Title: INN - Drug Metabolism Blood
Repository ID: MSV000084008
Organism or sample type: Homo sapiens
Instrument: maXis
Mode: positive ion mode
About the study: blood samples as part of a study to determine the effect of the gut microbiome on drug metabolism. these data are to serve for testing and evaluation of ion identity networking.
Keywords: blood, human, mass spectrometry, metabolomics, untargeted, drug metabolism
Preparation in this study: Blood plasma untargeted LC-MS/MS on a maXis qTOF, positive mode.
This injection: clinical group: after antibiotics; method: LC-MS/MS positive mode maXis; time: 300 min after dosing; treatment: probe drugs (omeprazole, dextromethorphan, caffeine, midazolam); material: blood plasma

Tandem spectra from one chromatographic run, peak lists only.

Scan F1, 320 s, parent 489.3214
Mass:
133.0878,175.0391,176.1125,177.1069,196.8738,210.9921,211.0773,218.9802,224.9009,237.1427,241.1940,247.8602,248.0900,319.2331,320.2205,339.2708,373.8651,401.7329,429.2762,455.3273,463.7485,473.3300,474.3579,486.5362,487.3401,489.3226
Height:
9,7,6,8,8,9,8,5,8,7,7,10,10,8,7,7,5,9,7,7,9,5,6,6,19,100

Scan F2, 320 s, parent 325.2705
Mass:
99.1162,183.9401,313.0830,325.2717
Height:
12,16,9,100

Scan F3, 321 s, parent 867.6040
Mass:
158.9872,164.9211,228.8895,306.9698,314.9425,323.9245,358.7675,393.7396,396.8849,409.3358,417.2510,437.1898,451.6923,455.3138,460.0238,510.9770,561.3212,579.3052,611.4365,681.1531,705.3380,709.2861,712.0961,820.4734,829.4172,863.8473,865.5935,867.6038
Height:
2,3,3,4,4,4,4,3,5,4,2,3,4,3,4,3,3,3,3,3,4,3,5,4,3,3,2,100

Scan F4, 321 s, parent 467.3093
Mass:
158.9849,191.1469,198.9319,243.1967,257.9743,258.1924,275.2704,283.1182,288.8468,299.2643,302.0752,331.2721,333.2761,351.2235,353.2104,369.2294,389.3400,403.3226,415.3563,430.7765,431.3117,431.3786,434.3823,445.9425,447.2241,448.2269,465.2146,467.3089
Height:
6,6,4,6,7,6,6,6,5,6,4,7,7,6,6,4,3,7,9,4,6,5,4,4,5,6,8,100

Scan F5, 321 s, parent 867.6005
Mass:
97.9227,188.1373,205.1585,242.8420,276.9958,300.2990,311.2119,363.3282,389.2988,438.2057,475.1394,566.3828,582.7280,588.4461,594.8181,598.6053,612.1019,627.5227,661.3107,664.3906,697.4599,743.0428,748.2702,761.3881,821.1783,863.4368,864.7839,867.6039
Height:
3,4,2,3,2,3,3,3,2,2,3,3,2,3,3,3,3,4,3,3,3,2,3,2,2,3,2,100

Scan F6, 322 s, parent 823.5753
Mass:
331.1973,352.8341,359.8095,441.2234,475.6748,476.2482,496.8011,514.3088,537.3246,558.4614,560.3501,582.1496,601.0590,619.2413,629.1935,632.9727,638.1832,651.4941,694.2153,703.4963,759.5930,765.4541,774.2546,780.3124,781.1328,819.6306,819.6700,823.5781
Height:
2,2,2,2,2,1,2,2,2,2,1,1,1,1,2,2,1,3,2,2,1,3,2,3,2,3,2,100

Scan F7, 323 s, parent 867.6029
Mass:
255.0897,267.0022,301.9895,342.0161,371.1504,465.7671,500.6911,503.0419,513.6958,531.3036,563.4303,565.3721,603.5234,610.0940,613.8834,619.4205,640.2558,669.0912,672.2167,701.0347,719.2422,731.3285,742.3297,756.8016,778.9733,810.6133,832.4216,867.6058
Height:
11,11,10,6,6,10,6,11,10,8,12,7,6,7,7,11,6,7,8,7,7,11,8,7,7,7,11,100

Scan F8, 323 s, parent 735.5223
Mass:
213.2366,298.9245,337.1748,343.7674,383.9691,399.0969,404.9519,413.2271,428.7959,459.7899,508.3723,524.1595,543.0117,574.1395,584.3159,601.2467,621.5365,663.3538,665.5453,674.3999,675.2953,679.4565,700.5355,704.7592,728.6515,732.5623,733.4545,735.5242
Height:
1,1,1,2,1,1,2,1,1,2,2,1,1,1,1,1,1,2,1,2,1,1,2,1,1,1,2,100

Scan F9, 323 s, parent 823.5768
Mass:
129.9380,251.1642,353.2640,354.0432,391.1351,397.7593,399.2179,419.0374,437.1823,535.3311,549.2487,565.3846,593.3033,597.1858,631.2365,636.2261,639.1385,646.2558,651.3304,675.1523,735.3938,736.5343,756.3115,760.7222,780.4195,797.9755,809.1194,823.5757
Height:
6,7,7,5,5,9,9,5,14,5,6,8,7,5,5,4,7,9,5,6,11,5,5,7,8,7,7,100

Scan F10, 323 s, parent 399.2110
Mass:
80.9494,114.0674,135.1147,156.1377,196.8634,217.0169,259.1028,274.0735,299.0734,315.1585,335.8141,349.3198,368.3252,385.3099,399.2082
Height:
15,13,9,6,9,6,7,11,5,9,11,6,8,7,100

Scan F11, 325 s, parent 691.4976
Mass:
88.0462,125.0161,235.0946,303.2247,343.2306,345.3385,376.2706,483.1163,490.8511,516.9960,561.4192,563.4167,566.8101,603.5169,606.3644,617.3378,632.4559,632.5150,653.4254,654.4685,657.4678,673.2385,673.4772,675.5712,688.3459,688.4788,689.1473,691.4960
Height:
1,1,1,1,1,1,1,1,1,1,1,1,1,1,1,1,1,1,1,1,1,1,1,1,1,1,1,100

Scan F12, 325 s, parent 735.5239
Mass:
256.8211,273.1187,326.8948,404.2861,407.2680,441.2173,552.2840,560.1289,572.1539,577.4173,585.3361,591.3676,593.2950,598.8632,623.2396,630.3750,639.3255,650.6280,653.3755,655.1412,658.3864,675.1862,697.2379,732.4775,733.3358,733.4229,733.4897,735.5241
Height:
4,3,4,3,4,3,4,3,2,3,2,3,2,4,4,4,3,3,3,2,2,2,2,4,3,2,2,100

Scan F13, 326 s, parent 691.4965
Mass:
100.8913,177.1164,188.0750,193.0754,229.0684,239.0773,279.2354,327.8452,333.0226,334.2065,353.2673,367.2615,377.3206,404.8122,409.3177,418.4939,439.1820,447.2321,458.6836,473.2812,515.3326,542.2327,631.5213,636.1957,642.2412,650.3995,689.4829,691.4931
Height:
2,2,2,3,2,2,2,4,3,2,3,2,3,2,2,2,2,3,2,2,2,2,2,2,3,2,5,100

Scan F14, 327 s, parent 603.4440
Mass:
196.8850,206.8937,226.7845,243.1175,254.1451,261.0375,281.2493,283.1076,290.2990,293.1845,303.1426,353.1615,388.9475,403.2019,467.2427,468.2959,471.1267,485.4369,514.3057,544.6697,559.5337,565.4005,566.3749,585.3101,587.5598,601.3205,601.4479,603.4446
Height:
1,1,1,1,1,1,1,1,1,1,1,1,1,1,1,1,1,1,1,1,1,1,1,1,1,1,1,100

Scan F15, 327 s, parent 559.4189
Mass:
188.0790,225.0486,225.1565,234.8971,247.1643,263.2407,281.1390,281.1707,283.1783,336.2231,337.1493,337.2310,337.2614,339.2514,359.1814,386.9657,388.9728,445.3630,470.9698,487.3946,509.0356,537.0126,539.4396,557.3802,557.4654,557.5271,557.8354,559.4177
Height:
1,1,1,1,1,1,1,2,1,1,1,1,1,1,1,1,1,1,1,1,1,1,1,2,2,1,1,100

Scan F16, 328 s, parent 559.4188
Mass:
107.9632,121.0911,147.1628,163.1487,201.0058,256.1294,281.2393,283.1768,291.0939,307.2570,317.2624,331.3146,339.2499,340.2485,342.6754,372.1023,420.9195,463.3760,495.8944,512.2516,515.2039,539.4299,542.3831,556.4030,556.4555,557.3758,557.4545,559.4180
Height:
1,1,1,1,1,1,1,1,1,1,1,1,7,2,1,1,1,1,2,1,1,2,1,1,1,1,4,100

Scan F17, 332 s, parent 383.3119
Mass:
99.0821,133.9230,185.1506,189.0076,197.9326,215.0318,225.1098,227.0417,242.8453,279.2634,288.9313,323.1216,324.9673,325.3135,336.0557,338.3455,341.2046,364.3343,365.2704,380.4123,380.9210,381.1919,381.2954,383.3128
Height:
1,1,1,1,1,1,2,2,1,1,1,1,1,1,1,5,1,1,1,2,1,1,18,100

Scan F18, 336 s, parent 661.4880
Mass:
148.9393,253.0731,335.8226,338.3837,343.1017,348.2512,381.2899,476.1364,492.8455,497.1013,498.9045,513.2060,563.6582,587.5464,588.3666,607.4003,617.3093,617.9713,623.4204,624.3361,641.8065,642.5027,643.5840,654.2038,657.3986,659.4362,659.4939,661.4840
Height:
8,7,8,6,7,10,7,7,9,8,5,9,5,7,8,8,7,5,8,6,10,8,7,5,6,14,13,100

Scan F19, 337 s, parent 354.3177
Mass:
77.0067,83.0864,95.0151,103.0579,112.9697,128.9991,129.0764,132.0890,147.1094,149.0967,151.1508,183.2264,187.1572,210.1519,213.0505,243.2153,284.1253,295.2734,313.2914,314.2961,315.2856,318.2384,331.3047,332.3055,334.2302,338.3239,349.3194,354.3166
Height:
13,10,19,9,6,8,8,15,9,9,7,9,12,9,7,7,8,6,77,10,7,14,100,42,6,7,12,77

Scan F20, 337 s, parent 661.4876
Mass:
146.9139,216.9208,290.8598,291.0572,305.2410,311.2821,359.2306,374.9660,380.9824,381.3012,391.2107,472.2385,479.3445,488.4605,493.2606,516.2886,518.3110,570.2599,605.3683,613.4249,614.3521,626.8724,630.4448,643.3914,658.4551,658.8483,659.4854,661.4872
Height:
6,5,7,8,6,5,5,9,7,11,5,7,5,7,7,5,7,5,5,7,8,7,5,5,7,7,6,100

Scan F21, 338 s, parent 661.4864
Mass:
179.1788,186.0841,186.1238,278.8253,301.8019,315.0784,341.2729,381.2941,385.1309,409.2235,416.2467,437.1857,448.7276,517.2347,519.2676,586.3156,598.9903,599.0378,612.3259,615.2533,615.3685,621.4394,658.4140,658.5179,659.0106,659.3105,659.4429,661.4860
Height:
7,9,7,12,7,6,11,8,9,6,9,8,7,6,7,6,8,9,7,9,10,7,7,8,7,13,16,100

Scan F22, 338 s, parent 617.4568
Mass:
81.0335,173.1161,191.9592,225.1929,250.9344,263.2362,282.2514,287.9468,290.9218,299.1464,308.9453,316.2831,331.9499,335.2212,336.2184,337.2401,352.9627,353.9646,442.4869,450.3418,476.0080,477.9894,530.4477,540.0032,614.4551,615.4618,615.5461,617.4650
Height:
4,4,4,4,4,7,4,4,5,4,4,4,6,9,4,9,4,4,3,4,3,14,4,16,9,100,4,86

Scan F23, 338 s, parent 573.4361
Mass:
82.0755,111.0838,125.0866,165.1621,173.0827,195.1394,219.2047,249.2228,267.0418,277.2158,279.2330,355.3092,371.3414,389.0563,399.3421,438.2074,462.3586,493.2770,541.4601,552.6197,553.4289,555.4471,556.4535,557.4650,558.4697,570.3226,571.4141,573.4341
Height:
4,4,4,4,4,4,4,4,5,6,10,5,4,4,4,4,4,5,4,4,5,4,5,14,6,4,5,100

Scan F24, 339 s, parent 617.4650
Mass:
140.9006,195.1799,216.9288,269.9412,279.2299,281.2605,288.9293,303.1484,311.9487,319.2610,321.2483,327.9537,331.9484,339.2541,351.9524,391.9881,393.9673,415.9685,455.9851,475.9825,540.0084,550.9771,557.9267,558.0112,562.4762,614.4509,615.4578,617.4683
Height:
4,4,4,5,6,5,5,4,4,4,4,5,5,4,4,4,6,6,6,4,17,4,5,12,4,7,100,88

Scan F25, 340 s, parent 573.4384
Mass:
97.1010,159.1136,171.1004,193.1557,247.1627,255.2117,272.9739,279.0051,279.2300,281.2285,333.1511,338.1147,356.2699,373.2234,410.1470,416.3578,426.3347,435.3418,438.8673,501.4341,506.4514,518.7299,540.4446,542.4736,553.4316,557.4514,571.4399,573.4370
Height:
8,9,9,8,7,8,8,7,13,9,7,8,8,8,7,8,8,8,7,9,8,8,10,8,10,15,18,100

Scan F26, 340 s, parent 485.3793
Mass:
107.9686,159.1236,161.1273,185.1138,189.1636,199.1695,213.9789,223.0979,233.9337,243.0302,265.2578,267.1226,268.1707,324.8043,325.1541,352.0125,360.2537,361.3135,410.1108,427.2051,432.3949,447.3615,449.4384,464.2861,464.4142,467.4091,483.3385,485.3808
Height:
4,5,5,5,7,4,6,7,5,4,4,6,7,8,4,6,7,6,5,6,4,4,6,4,4,8,6,100

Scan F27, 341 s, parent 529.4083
Mass:
133.0980,141.1644,190.8993,213.0396,224.0418,246.9740,281.1028,283.2667,307.1252,323.2339,334.3162,338.2973,347.0570,400.7230,408.2580,409.3181,427.1799,428.0065,441.3719,443.3029,443.6867,446.2410,485.4061,486.9576,491.2546,512.3890,527.2499,529.4091
Height:
10,10,8,10,8,8,10,8,9,6,7,6,8,8,9,7,7,8,11,7,5,7,9,6,6,6,7,100

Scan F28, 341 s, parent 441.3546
Mass:
82.9455,83.0865,95.0847,99.0830,101.0706,115.0720,121.0994,137.0468,149.1236,165.1237,173.1216,175.1517,179.1797,184.8894,193.1956,198.1145,213.1906,219.2178,235.2027,283.2618,296.1088,301.3014,303.8350,321.1840,396.2347,404.1873,438.2073,441.3541
Height:
9,8,11,7,9,8,8,10,6,9,7,7,7,6,9,7,7,11,17,8,11,7,8,7,9,8,7,100

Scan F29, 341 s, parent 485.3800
Mass:
123.0421,221.1308,271.8491,283.2616,315.0801,319.2989,329.1986,344.8156,370.7205,373.0874,395.1995,423.7842,430.3363,431.3691,432.3926,434.3972,445.8039,448.4489,478.9816,483.2152,483.3142,483.3480,485.3816
Height:
10,6,6,11,5,8,9,5,5,6,8,4,8,6,15,5,7,8,4,10,5,4,100

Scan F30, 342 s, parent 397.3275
Mass:
90.9755,95.0893,97.1031,125.0582,132.0028,132.1048,139.0346,199.1520,213.1647,221.1158,246.2303,253.2568,283.1742,327.2691,356.1680,379.3151,395.2395,395.2900,397.3288
Height:
6,12,9,11,8,8,7,9,6,4,4,7,12,7,7,5,6,7,100
